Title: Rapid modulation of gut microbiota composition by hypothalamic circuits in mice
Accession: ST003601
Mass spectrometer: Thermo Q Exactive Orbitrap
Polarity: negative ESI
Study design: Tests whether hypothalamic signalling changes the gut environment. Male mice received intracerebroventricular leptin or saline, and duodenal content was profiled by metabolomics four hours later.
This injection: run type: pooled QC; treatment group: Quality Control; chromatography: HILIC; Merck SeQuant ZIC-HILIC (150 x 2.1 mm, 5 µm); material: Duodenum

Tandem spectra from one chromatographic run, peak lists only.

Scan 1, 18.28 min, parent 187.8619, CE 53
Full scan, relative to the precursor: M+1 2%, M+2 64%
|m/z|Rel. Int.|
|:---|:---|
|61.988|1000|
|75.012|11|
|91.991|18|
|141.869|688|
|159.880|471|
|161.062|14|
|187.862|64|

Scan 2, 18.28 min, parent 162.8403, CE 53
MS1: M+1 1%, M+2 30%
|m/z|Rel. Int.|
|:---|:---|
|61.988|167|
|65.093|53|
|108.979|50|
|131.102|65|
|162.841|1000|

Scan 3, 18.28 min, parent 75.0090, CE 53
|m/z|Rel. Int.|
|:---|:---|
|75.009|1000|

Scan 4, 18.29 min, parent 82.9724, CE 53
|m/z|Rel. Int.|
|:---|:---|
|50.675|776|
|54.923|742|
|59.443|715|
|61.404|781|
|69.289|765|
|69.597|751|
|72.253|1000|
|74.800|795|

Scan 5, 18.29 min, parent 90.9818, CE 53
|m/z|Rel. Int.|
|:---|:---|
|50.162|794|
|50.218|764|
|51.407|759|
|53.244|776|
|54.381|884|
|88.644|1000|

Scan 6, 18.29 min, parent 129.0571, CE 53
|m/z|Rel. Int.|
|:---|:---|
|57.350|303|
|63.744|320|
|84.944|1000|
|91.992|509|

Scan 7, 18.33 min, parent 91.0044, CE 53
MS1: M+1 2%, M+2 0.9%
|m/z|Rel. Int.|
|:---|:---|
|55.215|832|
|60.852|1000|
|76.949|901|

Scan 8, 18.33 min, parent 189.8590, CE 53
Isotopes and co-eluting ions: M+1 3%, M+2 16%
|m/z|Rel. Int.|
|:---|:---|
|61.988|1000|
|143.866|630|
|161.877|428|
|189.860|41|

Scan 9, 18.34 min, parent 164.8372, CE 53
|m/z|Rel. Int.|
|:---|:---|
|77.928|191|
|78.959|667|
|91.991|406|
|96.961|223|
|164.837|1000|

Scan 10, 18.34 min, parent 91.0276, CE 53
|m/z|Rel. Int.|
|:---|:---|
|62.071|1000|
|63.623|949|
|86.709|984|

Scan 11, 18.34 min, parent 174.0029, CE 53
|m/z|Rel. Int.|
|:---|:---|
|54.728|75|
|55.530|89|
|61.988|1000|
|71.366|87|
|100.389|84|
|124.182|82|

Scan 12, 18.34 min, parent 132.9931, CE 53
|m/z|Rel. Int.|
|:---|:---|
|63.074|213|
|68.996|1000|
|71.014|425|
|72.898|246|
|72.902|281|
|115.005|371|

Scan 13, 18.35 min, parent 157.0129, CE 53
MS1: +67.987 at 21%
|m/z|Rel. Int.|
|:---|:---|
|69.103|631|
|76.614|763|
|77.099|672|
|89.025|1000|
|108.219|654|

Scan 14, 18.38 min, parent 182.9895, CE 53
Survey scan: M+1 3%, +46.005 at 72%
|m/z|Rel. Int.|
|:---|:---|
|68.996|1000|
|112.987|250|

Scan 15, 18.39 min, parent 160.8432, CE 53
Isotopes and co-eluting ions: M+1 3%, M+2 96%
|m/z|Rel. Int.|
|:---|:---|
|65.216|65|
|73.581|58|
|91.991|105|
|115.074|68|
|160.844|1000|

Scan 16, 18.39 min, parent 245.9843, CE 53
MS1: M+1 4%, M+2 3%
|m/z|Rel. Int.|
|:---|:---|
|51.901|18|
|53.735|23|
|61.510|19|
|61.988|1000|
|66.444|18|
|71.209|19|
|75.270|23|
|79.767|20|
|84.755|29|
|103.824|22|
|120.514|19|
|126.975|21|
|178.596|23|

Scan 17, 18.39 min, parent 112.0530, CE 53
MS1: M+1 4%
|m/z|Rel. Int.|
|:---|:---|
|53.126|61|
|54.768|52|
|59.397|51|
|63.476|55|
|66.215|68|
|87.715|53|
|104.152|63|
|105.923|79|
|112.053|1000|

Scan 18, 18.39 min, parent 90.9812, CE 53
|m/z|Rel. Int.|
|:---|:---|
|84.038|1000|

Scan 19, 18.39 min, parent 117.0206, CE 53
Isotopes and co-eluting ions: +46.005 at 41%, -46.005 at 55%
|m/z|Rel. Int.|
|:---|:---|
|52.003|196|
|57.086|188|
|66.726|194|
|71.142|189|
|73.030|1000|
|86.700|219|
|112.709|221|

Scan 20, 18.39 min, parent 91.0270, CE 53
|m/z|Rel. Int.|
|:---|:---|
|52.603|827|
|56.525|928|
|62.744|900|
|64.658|925|
|86.706|1000|

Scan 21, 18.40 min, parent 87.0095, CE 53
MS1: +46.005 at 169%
|m/z|Rel. Int.|
|:---|:---|
|62.223|1000|
|62.987|946|
|73.635|918|
|83.675|914|

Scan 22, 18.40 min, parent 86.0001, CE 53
|m/z|Rel. Int.|
|:---|:---|
|68.738|604|
|86.000|1000|

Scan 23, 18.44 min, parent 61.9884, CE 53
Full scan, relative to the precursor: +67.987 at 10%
|m/z|Rel. Int.|
|:---|:---|
|61.988|1000|

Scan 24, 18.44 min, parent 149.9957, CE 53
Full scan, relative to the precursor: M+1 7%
|m/z|Rel. Int.|
|:---|:---|
|60.245|832|
|95.674|942|
|99.540|1000|
|129.128|934|
|129.386|905|

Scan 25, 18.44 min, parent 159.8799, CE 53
|m/z|Rel. Int.|
|:---|:---|
|61.988|1000|
|91.991|154|
|141.870|414|
|159.880|201|

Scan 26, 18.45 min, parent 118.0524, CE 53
|m/z|Rel. Int.|
|:---|:---|
|59.985|555|
|64.010|569|
|72.009|542|
|74.025|815|
|91.990|1000|
|101.901|622|

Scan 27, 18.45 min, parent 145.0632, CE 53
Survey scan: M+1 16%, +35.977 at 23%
|m/z|Rel. Int.|
|:---|:---|
|57.928|805|
|61.007|757|
|91.992|979|
|101.073|1000|

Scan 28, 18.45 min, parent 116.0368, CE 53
|m/z|Rel. Int.|
|:---|:---|
|54.394|841|
|69.610|915|
|70.079|805|
|107.865|1000|

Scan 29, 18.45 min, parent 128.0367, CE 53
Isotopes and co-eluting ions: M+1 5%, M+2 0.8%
|m/z|Rel. Int.|
|:---|:---|
|51.000|299|
|52.058|362|
|60.052|318|
|84.944|1000|

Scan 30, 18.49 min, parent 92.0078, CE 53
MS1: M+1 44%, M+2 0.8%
|m/z|Rel. Int.|
|:---|:---|
|70.289|1000|
|78.206|975|

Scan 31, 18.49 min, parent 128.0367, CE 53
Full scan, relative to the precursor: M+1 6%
|m/z|Rel. Int.|
|:---|:---|
|75.042|63|
|91.990|72|
|116.960|74|
|128.037|1000|

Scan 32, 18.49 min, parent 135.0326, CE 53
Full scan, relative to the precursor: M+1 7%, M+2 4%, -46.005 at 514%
|m/z|Rel. Int.|
|:---|:---|
|65.015|449|
|66.010|141|
|89.025|209|
|92.026|1000|
|135.033|641|

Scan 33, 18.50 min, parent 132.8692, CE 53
|m/z|Rel. Int.|
|:---|:---|
|68.996|358|
|71.014|329|
|88.071|135|
|115.005|331|
|132.869|1000|

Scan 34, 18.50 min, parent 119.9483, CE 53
|m/z|Rel. Int.|
|:---|:---|
|51.679|65|
|54.577|66|
|58.324|68|
|59.881|63|
|61.988|1000|
|76.976|68|
|89.806|103|
|91.990|140|
|92.467|71|
|98.190|80|

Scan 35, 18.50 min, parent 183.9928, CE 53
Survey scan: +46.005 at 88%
|m/z|Rel. Int.|
|:---|:---|
|57.976|124|
|68.996|1000|
|69.999|535|
|91.991|200|
|113.991|174|
|125.043|108|

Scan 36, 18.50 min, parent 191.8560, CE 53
|m/z|Rel. Int.|
|:---|:---|
|61.985|200|
|61.988|1000|
|93.127|128|
|145.864|445|
|163.875|324|

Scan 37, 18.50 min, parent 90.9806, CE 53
|m/z|Rel. Int.|
|:---|:---|
|51.261|904|
|51.286|856|
|52.586|746|
|62.184|868|
|62.737|858|
|68.259|1000|
|70.559|897|

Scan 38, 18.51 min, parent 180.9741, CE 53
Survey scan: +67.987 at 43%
|m/z|Rel. Int.|
|:---|:---|
|50.286|842|
|52.360|785|
|55.305|1000|
|57.960|983|

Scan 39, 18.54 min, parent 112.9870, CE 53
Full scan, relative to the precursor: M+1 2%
|m/z|Rel. Int.|
|:---|:---|
|68.996|1000|
|73.885|15|
|90.101|16|
|112.987|31|

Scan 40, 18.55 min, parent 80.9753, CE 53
|m/z|Rel. Int.|
|:---|:---|
|51.556|858|
|52.685|1000|
|62.431|920|
|65.294|928|
|68.512|962|

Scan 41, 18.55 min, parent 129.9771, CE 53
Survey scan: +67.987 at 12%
|m/z|Rel. Int.|
|:---|:---|
|57.290|38|
|61.988|1000|
|62.277|45|
|67.493|39|
|70.070|36|
|75.748|40|
|78.446|38|
|83.501|39|
|84.749|39|
|88.041|55|
|101.240|43|
|126.176|41|

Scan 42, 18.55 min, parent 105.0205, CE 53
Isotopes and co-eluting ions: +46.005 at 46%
|m/z|Rel. Int.|
|:---|:---|
|57.203|97|
|59.014|1000|
|80.618|96|
|91.991|197|

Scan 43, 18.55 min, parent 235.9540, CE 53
|m/z|Rel. Int.|
|:---|:---|
|56.535|78|
|56.740|67|
|56.850|68|
|58.553|85|
|58.868|85|
|60.796|71|
|61.988|1000|
|69.767|87|
|79.079|67|
|87.930|71|
|171.486|83|

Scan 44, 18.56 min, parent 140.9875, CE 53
|m/z|Rel. Int.|
|:---|:---|
|50.488|531|
|53.526|533|
|65.597|748|
|71.329|746|
|86.701|692|
|87.404|626|
|91.991|1000|
|100.787|727|
|111.660|801|
|117.443|810|
|123.334|653|
|128.340|867|

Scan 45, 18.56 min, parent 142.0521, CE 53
|m/z|Rel. Int.|
|:---|:---|
|50.805|635|
|64.176|715|
|75.878|712|
|77.578|702|
|78.265|711|
|82.493|896|
|82.994|867|
|91.989|1000|
|100.841|857|

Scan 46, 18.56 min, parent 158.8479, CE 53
|m/z|Rel. Int.|
|:---|:---|
|67.901|910|
|72.922|1000|
|106.050|947|
|138.030|997|

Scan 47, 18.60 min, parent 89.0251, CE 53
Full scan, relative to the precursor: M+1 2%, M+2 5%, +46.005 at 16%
|m/z|Rel. Int.|
|:---|:---|
|63.000|26|
|71.014|43|
|87.010|24|
|89.025|1000|

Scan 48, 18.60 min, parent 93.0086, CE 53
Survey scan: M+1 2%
|m/z|Rel. Int.|
|:---|:---|
|52.987|753|
|55.767|806|
|63.766|814|
|72.562|1000|
|73.542|782|
|76.547|689|
|77.593|865|
|78.636|776|
|91.492|939|

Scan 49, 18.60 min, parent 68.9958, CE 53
|m/z|Rel. Int.|
|:---|:---|
|50.195|832|
|53.071|1000|
|55.003|967|

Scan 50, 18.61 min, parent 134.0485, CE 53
|m/z|Rel. Int.|
|:---|:---|
|92.026|207|
|93.717|141|
|107.038|464|
|118.237|155|
|123.304|140|
|134.049|1000|

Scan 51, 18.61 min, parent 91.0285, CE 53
|m/z|Rel. Int.|
|:---|:---|
|50.884|873|
|56.778|858|
|65.718|1000|
|69.827|875|
|73.049|920|
|78.642|820|

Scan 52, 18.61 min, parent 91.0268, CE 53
|m/z|Rel. Int.|
|:---|:---|
|54.684|863|
|57.925|761|
|59.115|859|
|64.428|901|
|65.839|794|
|81.159|1000|

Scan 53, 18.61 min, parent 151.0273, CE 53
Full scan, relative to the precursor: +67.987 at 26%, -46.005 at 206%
|m/z|Rel. Int.|
|:---|:---|
|91.991|1000|
|94.004|240|
|113.942|263|
|143.914|314|
|151.028|361|

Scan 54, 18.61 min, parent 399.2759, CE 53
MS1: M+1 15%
|m/z|Rel. Int.|
|:---|:---|
|91.992|1000|
|147.831|344|
|195.058|279|
|207.967|249|

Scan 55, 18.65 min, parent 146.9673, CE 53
|m/z|Rel. Int.|
|:---|:---|
|61.988|1000|

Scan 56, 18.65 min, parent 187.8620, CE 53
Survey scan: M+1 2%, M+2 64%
|m/z|Rel. Int.|
|:---|:---|
|61.988|1000|
|141.065|11|
|141.869|610|
|159.880|403|
|187.862|81|

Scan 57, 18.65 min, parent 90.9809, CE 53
|m/z|Rel. Int.|
|:---|:---|
|64.540|1000|

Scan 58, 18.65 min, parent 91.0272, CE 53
|m/z|Rel. Int.|
|:---|:---|
|51.235|899|
|55.594|798|
|55.641|785|
|68.572|905|
|81.867|1000|

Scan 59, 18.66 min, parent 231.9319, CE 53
|m/z|Rel. Int.|
|:---|:---|
|54.332|187|
|56.064|186|
|61.988|1000|
|87.568|198|
|99.927|364|

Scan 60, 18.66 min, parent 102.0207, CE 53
|m/z|Rel. Int.|
|:---|:---|
|58.592|849|
|59.089|1000|
|60.925|819|
|62.070|819|
|63.830|860|
|81.618|973|

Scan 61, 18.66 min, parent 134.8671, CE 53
|m/z|Rel. Int.|
|:---|:---|
|63.032|89|
|65.015|441|
|66.010|187|
|89.026|211|
|91.992|112|
|92.026|1000|
|109.066|128|
|134.867|859|

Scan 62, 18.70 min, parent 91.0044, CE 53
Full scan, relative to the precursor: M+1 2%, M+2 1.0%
|m/z|Rel. Int.|
|:---|:---|
|61.248|987|
|62.077|1000|
|62.550|934|
|78.935|933|

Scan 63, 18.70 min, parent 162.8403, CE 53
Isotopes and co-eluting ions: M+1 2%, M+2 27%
|m/z|Rel. Int.|
|:---|:---|
|53.025|36|
|57.956|36|
|61.988|161|
|75.881|40|
|77.999|36|
|162.841|1000|

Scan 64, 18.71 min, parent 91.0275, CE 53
|m/z|Rel. Int.|
|:---|:---|
|50.582|657|
|51.924|675|
|60.512|905|
|60.647|797|
|66.256|799|
|79.701|812|
|91.030|1000|

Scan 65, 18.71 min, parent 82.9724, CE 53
|m/z|Rel. Int.|
|:---|:---|
|64.058|1000|
|78.257|976|
|79.459|992|

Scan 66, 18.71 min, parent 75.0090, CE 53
|m/z|Rel. Int.|
|:---|:---|
|57.793|145|
|75.009|1000|

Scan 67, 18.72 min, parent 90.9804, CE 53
|m/z|Rel. Int.|
|:---|:---|
|50.171|744|
|75.014|1000|

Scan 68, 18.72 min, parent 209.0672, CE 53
|m/z|Rel. Int.|
|:---|:---|
|50.166|522|
|50.248|505|
|59.270|652|
|70.229|575|
|91.990|1000|
|96.702|629|
|161.618|636|
|171.167|732|
|185.777|667|
|190.619|657|

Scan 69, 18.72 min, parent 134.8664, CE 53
|m/z|Rel. Int.|
|:---|:---|
|65.015|349|
|66.010|173|
|78.913|62|
|84.869|66|
|89.025|181|
|91.990|107|
|92.026|1000|
|134.867|461|

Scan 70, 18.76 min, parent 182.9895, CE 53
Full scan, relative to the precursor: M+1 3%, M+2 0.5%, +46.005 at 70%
|m/z|Rel. Int.|
|:---|:---|
|68.996|1000|
|112.987|222|

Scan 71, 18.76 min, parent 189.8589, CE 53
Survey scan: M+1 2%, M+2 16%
|m/z|Rel. Int.|
|:---|:---|
|51.062|14|
|61.988|1000|
|72.079|16|
|82.983|15|
|91.993|24|
|143.866|602|
|161.877|456|
|189.859|59|

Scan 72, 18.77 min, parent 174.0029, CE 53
|m/z|Rel. Int.|
|:---|:---|
|52.852|77|
|53.271|72|
|59.061|73|
|61.988|1000|
|70.656|84|
|113.173|95|
|119.006|100|

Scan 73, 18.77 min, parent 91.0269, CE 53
|m/z|Rel. Int.|
|:---|:---|
|50.049|664|
|53.995|677|
|67.317|773|
|76.526|871|
|85.960|1000|

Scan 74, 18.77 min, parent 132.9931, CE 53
|m/z|Rel. Int.|
|:---|:---|
|68.996|1000|
|71.014|498|
|79.054|284|
|91.991|361|
|115.005|666|

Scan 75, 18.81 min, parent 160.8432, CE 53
|m/z|Rel. Int.|
|:---|:---|
|50.327|39|
|55.307|41|
|64.575|39|
|74.166|39|
|91.993|104|
|160.843|1000|

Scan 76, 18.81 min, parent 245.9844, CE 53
|m/z|Rel. Int.|
|:---|:---|
|61.988|1000|
|81.913|22|
|109.062|27|
|210.140|28|

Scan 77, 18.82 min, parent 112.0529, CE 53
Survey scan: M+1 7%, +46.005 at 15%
|m/z|Rel. Int.|
|:---|:---|
|50.847|72|
|52.687|64|
|70.113|68|
|79.576|69|
|90.234|81|
|96.190|70|
|101.767|94|
|112.053|1000|

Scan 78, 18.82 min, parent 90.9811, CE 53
|m/z|Rel. Int.|
|:---|:---|
|50.230|704|
|60.308|702|
|64.634|919|
|73.433|1000|
|74.609|966|
|76.462|778|

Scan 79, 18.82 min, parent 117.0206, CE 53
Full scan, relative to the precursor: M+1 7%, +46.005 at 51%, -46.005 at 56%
|m/z|Rel. Int.|
|:---|:---|
|70.919|201|
|71.951|170|
|73.030|1000|
|91.990|206|
|117.022|190|

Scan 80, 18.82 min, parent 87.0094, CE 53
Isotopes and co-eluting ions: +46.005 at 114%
|m/z|Rel. Int.|
|:---|:---|
|54.587|861|
|79.810|1000|

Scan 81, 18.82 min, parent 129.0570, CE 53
|m/z|Rel. Int.|
|:---|:---|
|52.379|184|
|65.694|241|
|84.944|1000|
|91.992|339|
|119.476|249|
|119.525|265|

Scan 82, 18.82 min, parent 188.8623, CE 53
|m/z|Rel. Int.|
|:---|:---|
|61.988|1000|
|124.893|464|
|142.870|226|
|185.001|200|

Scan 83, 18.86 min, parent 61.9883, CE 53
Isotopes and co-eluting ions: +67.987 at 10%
|m/z|Rel. Int.|
|:---|:---|
|61.988|1000|

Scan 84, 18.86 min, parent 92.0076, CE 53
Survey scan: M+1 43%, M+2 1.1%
|m/z|Rel. Int.|
|:---|:---|
|65.196|1000|
|81.147|960|

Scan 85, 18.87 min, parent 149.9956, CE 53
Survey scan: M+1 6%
|m/z|Rel. Int.|
|:---|:---|
|54.865|576|
|77.337|750|
|85.630|610|
|85.893|645|
|91.991|1000|
|103.369|829|

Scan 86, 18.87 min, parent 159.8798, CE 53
|m/z|Rel. Int.|
|:---|:---|
|61.988|863|
|70.083|185|
|103.875|204|
|141.870|1000|
|159.880|686|

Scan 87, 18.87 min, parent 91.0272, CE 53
|m/z|Rel. Int.|
|:---|:---|
|50.511|687|
|55.111|964|
|64.936|809|
|73.554|1000|

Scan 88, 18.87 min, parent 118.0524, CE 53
|m/z|Rel. Int.|
|:---|:---|
|53.610|463|
|62.096|519|
|74.025|1000|
|91.990|558|
|92.966|495|
|107.795|562|
|112.490|610|

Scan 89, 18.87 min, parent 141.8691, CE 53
|m/z|Rel. Int.|
|:---|:---|
|56.634|785|
|70.936|664|
|73.859|665|
|74.411|685|
|85.504|853|
|91.989|855|
|139.856|1000|

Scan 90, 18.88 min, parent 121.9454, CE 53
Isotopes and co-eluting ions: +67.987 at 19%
|m/z|Rel. Int.|
|:---|:---|
|58.771|135|
|59.481|152|
|61.988|1000|
|62.767|128|
|80.696|148|
|94.031|237|
|96.971|154|

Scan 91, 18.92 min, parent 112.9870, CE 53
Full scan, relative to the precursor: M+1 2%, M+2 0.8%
|m/z|Rel. Int.|
|:---|:---|
|67.929|15|
|68.996|1000|
|86.560|18|
|100.530|15|
|112.987|42|
